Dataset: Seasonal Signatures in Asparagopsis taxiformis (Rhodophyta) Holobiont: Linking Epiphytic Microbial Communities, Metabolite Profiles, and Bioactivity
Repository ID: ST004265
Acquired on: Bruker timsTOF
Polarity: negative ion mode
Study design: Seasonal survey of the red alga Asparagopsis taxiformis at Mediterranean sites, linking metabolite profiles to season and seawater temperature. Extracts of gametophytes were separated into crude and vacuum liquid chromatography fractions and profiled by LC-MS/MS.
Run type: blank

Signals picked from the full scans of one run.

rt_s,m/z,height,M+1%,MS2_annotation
450,337.206,8.6e3,-,
453,213.186,4.3e3,-,
453,244.875,2.2e3,-,
456,118.952,2.8e3,-,
456,138.911,1.8e3,-,
457,392.856,2.4e3,-,
458,381.232,4.0e3,-,
459,473.283,2.2e4,30,
463,297.244,2.0e3,-,
464,321.211,4.4e3,-,
465,352.863,3.6e3,-,
469,299.259,1.8e3,-,
470,263.166,2.5e3,-,
472,246.898,3.8e3,-,
472,286.891,3.3e3,-,
473,313.275,5.0e3,-,
473,233.155,3.4e3,-,
474,180.926,2.0e3,-,
475,239.202,1.0e4,21,
478,178.903,1.7e3,-,
479,255.233,4.9e4,19,
483,227.202,1.2e5,15,
488,250.145,3.9e3,-,
491,443.142,2.3e3,-,
494,575.205,1.6e3,-,
497,205.160,1.7e5,16,C14H21O-
499,429.213,1.9e3,-,
503,253.217,1.6e5,18,
504,535.212,2.7e3,-,
505,433.332,2.0e3,-,
507,281.249,1.0e4,22,
507,469.239,4.0e3,-,
510,116.962,1.7e3,-,
511,241.218,2.0e5,17,
513,489.269,3.0e3,-,
515,353.306,2.5e4,29,
515,134.973,3.1e3,-,
516,343.268,2.6e3,-,
517,430.250,2.3e3,-,
517,433.332,2.2e3,-,
517,327.291,1.7e3,-,
518,511.251,1.7e3,-,
519,487.203,1.8e3,-,
520,341.306,5.6e3,-,
522,484.306,1.2e4,-,
522,307.196,3.4e3,-,
523,279.233,2.4e4,19,
523,156.955,2.2e3,-,
524,327.180,2.1e3,-,
524,563.552,2.1e3,-,
526,429.247,7.3e3,-,
529,267.233,3.1e4,20,
529,351.290,1.4e4,23,
529,534.302,7.9e3,-,
529,466.226,1.6e3,-,
530,341.269,3.5e3,-,
530,692.289,1.6e3,-,
532,284.260,1.3e4,21,
532,599.530,3.0e3,50,
534,690.283,2.8e4,29,
534,467.230,5.5e3,35,
534,465.224,4.7e3,-,
534,369.281,2.3e3,-,
534,666.239,2.1e3,-,
537,521.219,2.1e3,-,
537,489.191,1.6e3,-,
538,355.322,2.8e3,-,
540,255.233,1.8e6,17,
540,585.528,2.2e4,38,
540,676.270,8.5e3,-,
540,295.226,7.9e3,-,
540,323.221,7.8e3,-,
540,337.236,5.0e3,-,
540,313.192,4.6e3,-,
540,373.203,3.8e3,-,
540,663.504,3.7e3,-,
540,561.437,3.3e3,-,
540,729.626,3.1e3,-,
540,423.027,2.6e3,-,
540,672.293,2.3e3,-,
541,658.277,3.6e3,-,
541,411.169,1.6e3,-,
541,367.164,1.6e3,-,
543,410.266,3.0e3,-,
545,116.972,2.6e3,-,
545,677.273,2.6e3,-,
547,475.253,1.7e3,-,
548,127.001,2.7e3,-,
548,623.573,1.8e3,-,
548,118.927,1.7e3,-,
549,407.265,1.1e5,-,
552,281.249,1.9e5,21,
552,611.544,3.7e3,-,
552,811.556,3.6e3,55,
553,700.324,1.2e4,-,
553,680.318,2.1e3,-,
553,218.831,1.9e3,-,
554,295.264,1.9e4,20,
557,787.513,1.9e3,-,
561,269.249,8.1e4,19,
562,408.268,3.2e4,-,
562,797.541,2.6e3,58,
564,467.287,2.5e4,34,
564,447.238,3.4e3,-,
565,443.242,6.7e4,30,
565,409.265,1.2e4,-,
565,470.261,1.6e3,-,
566,140.986,1.7e3,-,
567,423.421,9.9e3,31,
567,446.242,9.2e3,-,
567,469.287,3.3e3,-,
569,453.271,3.3e4,30,
570,307.264,2.8e3,-,
571,239.060,5.0e3,-,
571,216.833,2.9e3,-,
574,600.475,1.7e3,-,
576,658.277,1.3e4,31,
576,672.293,6.4e3,28,
576,471.272,1.6e3,-,
577,297.279,2.2e3,-,
577,435.297,2.0e3,-,
579,720.295,2.3e3,-,
580,242.176,1.9e3,-,
585,295.265,1.3e5,21,
585,625.560,3.0e3,-,
585,369.301,1.9e3,-,
586,481.302,1.9e3,-,
588,814.516,2.7e3,56,
589,563.248,2.0e3,-,
591,572.482,2.4e3,-,
592,339.327,2.1e4,23,
592,582.510,3.0e3,-,
592,812.516,2.7e3,67,
592,332.296,2.5e3,-,
592,496.281,2.4e3,-,
594,686.308,9.4e4,31,
594,700.324,3.1e4,29,
594,658.277,2.7e4,34,
594,672.293,1.0e4,31,
594,676.277,5.9e3,32,
594,516.287,5.9e3,37,
594,640.303,4.3e3,-,
594,391.021,3.1e3,-,
594,476.276,2.8e3,-,
594,488.257,2.4e3,-,
594,556.301,2.0e3,-,
594,405.036,1.8e3,-,
594,596.525,1.6e3,-,
594,666.304,1.6e3,-,
598,283.264,1.1e6,20,
598,613.560,2.7e4,44,
598,441.263,6.3e3,-,
598,365.265,4.6e3,-,
598,874.560,2.8e3,55,
598,776.541,1.8e3,-,
598,680.318,1.7e3,-,
601,529.462,1.4e4,40,
601,888.575,2.1e3,66,
601,695.546,1.6e3,-,
603,814.604,2.5e3,62,
603,442.265,2.2e3,-,
603,768.599,2.2e3,55,
604,479.374,2.8e3,-,
604,804.575,2.6e3,-,
604,828.620,2.4e3,-,
606,309.280,2.7e3,-,
608,381.374,2.3e4,30,
608,626.271,3.4e3,-,
608,465.307,2.2e3,-,
608,580.494,2.0e3,-,
609,313.079,8.3e3,-,
609,138.940,6.3e3,-,
609,140.938,5.2e3,-,
609,239.060,2.7e3,-,
613,328.286,2.4e3,-,
613,392.312,2.1e3,-,
613,367.262,1.6e3,-,
615,405.286,6.5e3,33,
615,720.295,6.2e3,-,
615,351.203,4.2e3,-,
617,451.293,1.2e4,29,
619,963.625,2.6e4,56,
619,977.641,2.1e4,57,
619,953.596,9.5e3,52,
619,917.619,5.8e3,67,
622,375.294,1.0e5,27,
622,411.169,2.3e3,-,
622,523.393,2.2e3,-,
624,367.358,8.3e4,27,
624,697.652,2.9e3,-,
626,389.309,1.4e5,28,
626,332.294,2.0e3,-,
626,214.835,1.6e3,-,
628,686.308,5.6e4,-,
628,700.324,1.8e4,32,
628,391.022,2.0e3,-,
628,332.290,1.9e3,-,
628,677.280,1.6e3,-,
630,297.280,2.8e3,-,
632,329.288,1.0e5,26,
632,814.604,8.6e3,48,
632,828.620,6.1e3,53,
632,804.575,5.8e3,46,
632,768.598,5.8e3,47,
635,668.317,8.5e3,32,
635,682.333,3.2e3,-,
635,736.289,3.1e3,-,
635,555.267,2.7e3,-,
635,550.385,2.0e3,-,
635,199.170,1.9e3,-,
635,344.281,1.9e3,-,
637,307.196,4.2e3,-,
637,239.061,1.8e3,-,
639,823.556,1.7e5,51,
639,837.572,1.2e5,52,
639,449.294,5.2e4,40,
639,813.528,4.2e4,52,
639,777.551,1.3e4,49,
639,720.293,6.4e3,33,
639,547.422,6.3e3,50,
639,724.456,3.0e3,-,
639,328.285,2.8e3,-,
639,895.486,2.3e3,69,
641,519.391,3.5e5,37,
641,663.488,1.2e4,54,
641,403.325,4.4e3,-,
641,734.308,2.7e3,-,
643,617.482,1.2e5,50,
643,112.986,3.2e4,-,
643,747.526,2.1e4,48,
643,761.541,1.5e4,46,
643,326.270,7.4e3,26,
643,509.261,5.3e3,-,
643,417.341,4.9e3,-,
643,409.311,4.4e3,-,
643,788.673,2.6e3,-,
643,282.280,2.4e3,-,
645,687.578,1.7e5,-,
645,305.198,4.3e4,-,
645,785.669,2.3e4,-,
645,831.675,9.6e3,71,
645,737.496,6.0e3,50,
645,761.578,5.6e3,63,
645,691.580,4.0e3,-,
645,989.641,3.5e3,46,
645,1003.656,2.1e3,58,
647,395.389,6.7e4,28,
647,654.302,6.3e4,32,
647,162.982,2.4e4,-,
647,534.302,6.3e3,-,
647,182.989,4.7e3,-,
647,536.408,4.6e3,-,
647,717.610,2.4e3,-,
647,144.965,2.1e3,-,
649,787.672,6.6e3,-,
649,628.494,2.7e3,-,
649,659.489,2.4e3,-,
649,311.117,2.3e3,-,
649,673.505,2.1e3,-,
649,642.510,1.9e3,-,
651,818.308,7.4e3,34,
651,581.358,6.4e3,-,
651,953.596,4.2e3,53,
651,737.441,2.4e3,-,
651,735.440,2.4e3,-,
651,157.124,2.1e3,-,
651,129.056,1.7e3,-,
652,963.625,1.1e4,56,
652,977.641,8.0e3,58,
652,161.100,6.6e3,-,
652,832.323,5.6e3,45,
652,665.489,3.1e3,-,
652,917.619,2.6e3,-,
652,779.572,1.9e3,-,
652,236.106,1.7e3,-,
652,343.268,1.6e3,-,
652,751.455,1.6e3,-,
654,836.560,4.0e3,-,
654,811.512,3.9e3,58,
654,383.175,2.5e3,-,
654,1025.696,2.4e3,-,
654,727.411,2.2e3,-,
654,502.417,1.9e3,-,
654,808.280,1.6e3,-,
654,265.148,1.6e3,-,
656,533.406,1.2e5,42,
656,484.306,3.0e4,27,
656,365.164,1.6e4,-,
656,786.672,1.6e4,-,
656,569.329,6.1e3,44,
656,704.571,5.9e3,-,
656,729.625,5.0e3,58,
656,701.541,4.8e3,64,
656,578.269,4.1e3,-,
656,485.271,3.8e3,-,
656,357.320,3.6e3,-,
656,763.456,3.5e3,44,
656,501.414,3.4e3,-,
656,719.551,2.9e3,59,
656,731.436,2.9e3,-,
656,638.288,2.8e3,-,
656,647.307,2.8e3,-,
656,761.456,2.8e3,57,
656,121.029,2.7e3,-,
656,763.578,2.6e3,49,
656,753.427,2.3e3,-,
656,367.162,2.3e3,-,
656,680.477,2.2e3,70,
656,561.438,2.1e3,-,
656,536.381,2.1e3,-,
656,425.185,2.0e3,-,
656,705.475,2.0e3,-,
656,751.431,1.9e3,-,
656,719.491,1.9e3,-,
656,723.497,1.9e3,-,
656,721.499,1.8e3,-,
656,669.604,1.7e3,-,
656,591.430,1.6e3,-,
658,704.299,6.1e5,31,
658,718.315,5.9e5,31,
658,509.362,1.9e5,37,
658,312.291,1.8e5,22,
658,694.270,1.3e5,29,
658,677.550,9.3e4,52,
658,701.594,8.2e4,50,
658,533.352,5.5e4,43,
658,587.339,3.7e4,42,
658,653.459,3.5e4,51,
658,239.078,3.4e4,16,
658,579.357,3.1e4,45,
658,641.573,3.0e4,53,
658,423.028,2.9e4,12,
658,409.012,1.4e4,-,
658,598.276,9.2e3,34,
658,611.329,8.8e3,54,
658,705.579,8.3e3,46,
658,821.646,8.0e3,69,
658,599.530,5.1e3,41,
658,419.151,4.7e3,34,
658,221.067,4.1e3,-,
658,839.547,4.0e3,65,
658,755.528,3.2e3,60,
658,614.358,3.2e3,64,
658,479.305,3.1e3,-,
658,737.470,3.0e3,57,
658,443.142,2.8e3,-,
658,657.335,2.6e3,-,
658,755.426,2.5e3,53,
658,611.383,2.3e3,57,
658,797.549,2.2e3,66,
658,363.185,2.1e3,-,
658,659.295,2.1e3,-,
658,718.574,2.0e3,-,
658,174.077,2.0e3,-,
658,775.472,1.9e3,-,
658,696.614,1.9e3,-,
658,517.280,1.8e3,-,
658,733.435,1.8e3,-,
658,713.426,1.7e3,-,
658,718.609,1.6e3,-,
658,539.391,1.6e3,-,
660,473.385,2.2e5,37,
660,787.558,1.2e5,44,
660,116.929,1.1e5,-,
660,763.513,5.1e4,43,
660,551.363,1.9e4,45,
660,593.374,1.8e4,51,
660,727.537,1.6e4,49,
660,821.542,1.2e4,55,
660,849.573,1.1e4,52,
660,677.449,8.9e3,60,
660,835.557,7.2e3,-,
660,863.588,7.0e3,55,
660,114.934,6.1e3,-,
660,549.383,4.3e3,-,
660,515.282,3.9e3,-,
660,759.617,3.6e3,-,
660,537.392,3.4e3,-,
660,765.556,3.2e3,58,
660,539.326,2.8e3,-,
660,801.571,2.8e3,59,
660,141.017,2.5e3,-,
660,710.264,2.3e3,-,
660,845.636,2.2e3,79,
660,901.549,2.2e3,82,
660,172.843,2.0e3,-,
660,237.099,1.9e3,-,
660,253.093,1.8e3,-,
660,860.503,1.8e3,-,
660,418.344,1.7e3,-,
660,790.532,1.6e3,-,
662,773.542,1.8e5,44,
662,688.581,8.9e4,-,
662,117.929,1.4e4,-,
662,597.368,6.7e3,42,
662,366.166,4.6e3,-,
662,662.327,4.3e3,-,
662,525.310,4.0e3,-,
662,585.360,2.6e3,-,
662,527.447,2.5e3,-,
